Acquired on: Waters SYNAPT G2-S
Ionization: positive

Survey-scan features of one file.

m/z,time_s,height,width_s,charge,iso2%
178.129,780,3.3e2,30,-,-
684.602,780,2.6e2,25,-,-
125.064,782,4.5e2,115,-,-
201.108,782,4.5e2,21,-,-
101.957,782,4.5e2,72,-,-
91.498,782,3.2e2,41,-,-
731.543,782,2.6e2,21,-,-
457.300,785,4.3e2,70,-,-
355.075,785,3.6e2,15,-,-
381.182,785,3.3e2,21,-,-
79.990,785,3.0e2,15,-,-
350.258,785,3.0e2,59,-,-
208.116,787,4.5e2,38,-,-
479.279,787,4.1e2,11,-,-
143.975,787,3.2e2,29,-,-
359.244,787,2.7e2,17,-,-
219.157,787,2.6e2,15,-,-
166.092,789,4.3e2,74,-,-
611.202,789,3.8e2,38,-,-
309.185,789,3.6e2,34,-,-
205.116,789,3.4e2,21,-,-
199.144,789,3.1e2,44,-,-
672.553,789,2.9e2,25,-,-
383.263,789,2.4e2,36,-,-
635.405,789,2.4e2,36,-,-
427.254,791,3.9e2,11,-,-
232.153,791,3.8e2,19,-,-
145.948,791,3.2e2,44,-,-
160.081,791,3.0e2,35,-,-
99.084,791,2.4e2,38,-,-
665.535,793,4.2e2,21,-,-
612.200,793,3.8e2,57,-,-
203.100,793,3.7e2,33,-,-
146.065,793,3.5e2,61,-,-
225.108,793,3.5e2,15,-,-
421.361,793,2.6e2,13,-,-
138.965,793,2.5e2,36,-,-
166.111,797,3.6e2,53,-,-
399.311,797,3.0e2,13,-,-
94.059,797,2.5e2,25,-,-
149.101,797,2.4e2,17,-,-
178.129,799,4.4e2,57,-,-
169.104,799,3.1e2,25,-,-
824.348,799,2.4e2,13,-,-
577.388,801,3.5e2,19,-,-
137.089,801,3.4e2,27,-,-
526.443,801,3.0e2,17,-,-
384.269,801,2.9e2,36,-,-
161.091,801,2.3e2,10,-,-
745.622,802,4.1e2,63,-,-
565.374,802,3.8e2,42,-,-
174.144,802,3.5e2,40,-,-
82.058,802,1.9e2,8,-,-
123.070,804,4.2e2,19,-,-
121.057,804,3.9e2,34,-,-
642.541,804,3.9e2,17,-,-
250.175,804,3.3e2,38,-,-
167.981,804,3.2e2,23,-,-
127.973,804,2.5e2,38,-,-
192.143,806,3.0e2,55,-,-
87.997,806,2.8e2,19,-,-
99.048,806,2.4e2,27,-,-
164.075,810,4.5e2,19,-,-
137.085,810,3.4e2,11,-,-
72.930,810,3.1e2,23,-,-
676.543,810,2.5e2,15,-,-
168.109,810,2.5e2,21,-,-
599.464,812,4.6e2,43,-,-
174.072,812,3.9e2,90,-,-
535.353,812,3.9e2,13,-,-
284.238,812,3.8e2,125,-,-
354.286,812,3.6e2,29,-,-
247.164,812,3.2e2,45,-,-
552.520,814,4.2e2,80,-,-
197.123,814,3.4e2,31,-,-
684.595,816,4.4e2,30,-,-
337.236,816,4.2e2,23,-,-
658.490,816,3.2e2,49,-,-
122.090,816,3.1e2,17,-,-
141.005,816,3.0e2,42,-,-
535.265,816,3.0e2,40,-,-
522.610,816,2.9e2,32,-,-
537.180,818,4.2e2,30,-,-
707.538,818,3.7e2,31,-,-
249.180,818,3.5e2,47,-,-
184.996,818,2.9e2,21,-,-
205.103,818,2.9e2,38,-,-
700.585,820,4.6e2,15,-,-
137.958,820,4.4e2,74,-,-
537.501,820,4.3e2,116,-,-
96.074,820,3.3e2,45,-,-
174.143,820,3.2e2,38,-,-
861.609,820,3.1e2,21,-,-
615.468,820,3.0e2,61,-,-
94.058,820,2.8e2,11,-,-
215.124,823,4.5e2,63,-,-
114.084,823,4.2e2,51,-,-
295.201,823,4.1e2,47,-,-
577.219,823,3.3e2,59,-,-
455.348,823,3.2e2,21,-,-
